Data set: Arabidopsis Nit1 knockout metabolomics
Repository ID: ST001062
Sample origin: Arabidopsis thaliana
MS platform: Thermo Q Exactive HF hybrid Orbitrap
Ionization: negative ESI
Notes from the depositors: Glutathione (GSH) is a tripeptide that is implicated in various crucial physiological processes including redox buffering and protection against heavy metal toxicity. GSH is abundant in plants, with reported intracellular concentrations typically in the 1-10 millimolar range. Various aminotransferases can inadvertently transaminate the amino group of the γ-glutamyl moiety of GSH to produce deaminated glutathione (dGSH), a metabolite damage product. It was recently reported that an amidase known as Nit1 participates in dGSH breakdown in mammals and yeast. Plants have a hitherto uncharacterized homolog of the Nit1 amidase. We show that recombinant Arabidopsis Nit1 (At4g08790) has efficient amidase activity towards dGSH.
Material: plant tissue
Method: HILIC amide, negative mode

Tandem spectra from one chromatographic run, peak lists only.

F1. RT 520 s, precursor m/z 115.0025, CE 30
71.0126=999; 115.0023=104.

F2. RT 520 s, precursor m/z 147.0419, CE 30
102.0548=247; 103.0582=999; 129.0379=568.

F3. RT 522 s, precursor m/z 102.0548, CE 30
73.9700=13; 86.5430=13; 91.8073=12; 102.0549=999.

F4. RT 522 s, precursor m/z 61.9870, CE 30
61.9870=999.

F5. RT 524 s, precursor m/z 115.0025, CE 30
71.0126=999; 115.0025=126.

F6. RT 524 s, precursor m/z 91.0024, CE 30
54.9155=887; 59.0545=999; 61.5293=890; 67.3839=909; 67.5233=927; 78.3485=906.

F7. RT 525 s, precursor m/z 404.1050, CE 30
61.9870=999.

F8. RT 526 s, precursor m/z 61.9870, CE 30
61.9870=999.

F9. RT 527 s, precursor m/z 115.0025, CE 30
57.3572=55; 71.0126=999; 89.9349=54; 107.6718=50; 115.0028=80.

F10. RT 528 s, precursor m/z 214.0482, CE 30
78.9578=388; 140.0108=819; 152.9950=243; 214.0485=999.

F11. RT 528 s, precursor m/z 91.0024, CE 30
53.2134=989; 59.8672=999; 63.3381=984.

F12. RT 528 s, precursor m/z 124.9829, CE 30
61.9870=999.

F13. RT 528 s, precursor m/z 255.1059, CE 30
61.9870=999.

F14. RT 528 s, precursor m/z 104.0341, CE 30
72.0078=534; 74.0235=999; 104.0342=336.

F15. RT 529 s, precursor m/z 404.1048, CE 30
61.9870=999.

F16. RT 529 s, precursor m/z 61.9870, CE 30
61.9870=999.

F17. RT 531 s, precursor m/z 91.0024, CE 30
50.6059=999; 53.5279=935.

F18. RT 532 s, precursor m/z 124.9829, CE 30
61.9870=999.

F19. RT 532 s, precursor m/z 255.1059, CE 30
61.9870=999.

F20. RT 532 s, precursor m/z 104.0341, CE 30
72.0079=525; 74.0235=999; 104.0342=370.

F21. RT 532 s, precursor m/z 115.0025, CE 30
51.9201=73; 71.0126=999; 87.1117=68; 99.5362=77.

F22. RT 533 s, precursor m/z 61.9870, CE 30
61.9870=999.

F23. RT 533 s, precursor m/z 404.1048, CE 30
61.9870=999.

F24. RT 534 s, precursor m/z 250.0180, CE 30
75.0075=104; 165.0397=999; 250.0182=87.

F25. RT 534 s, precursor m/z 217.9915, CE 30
115.0026=218; 133.0132=999.

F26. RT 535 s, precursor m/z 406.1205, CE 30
61.9870=999.

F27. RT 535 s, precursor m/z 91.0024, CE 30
58.9644=862; 59.0442=999.

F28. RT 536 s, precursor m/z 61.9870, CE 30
61.9870=999.

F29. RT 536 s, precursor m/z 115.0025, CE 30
71.0125=999; 115.0026=140.

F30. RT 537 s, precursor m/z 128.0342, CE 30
60.1507=23; 128.0343=999.
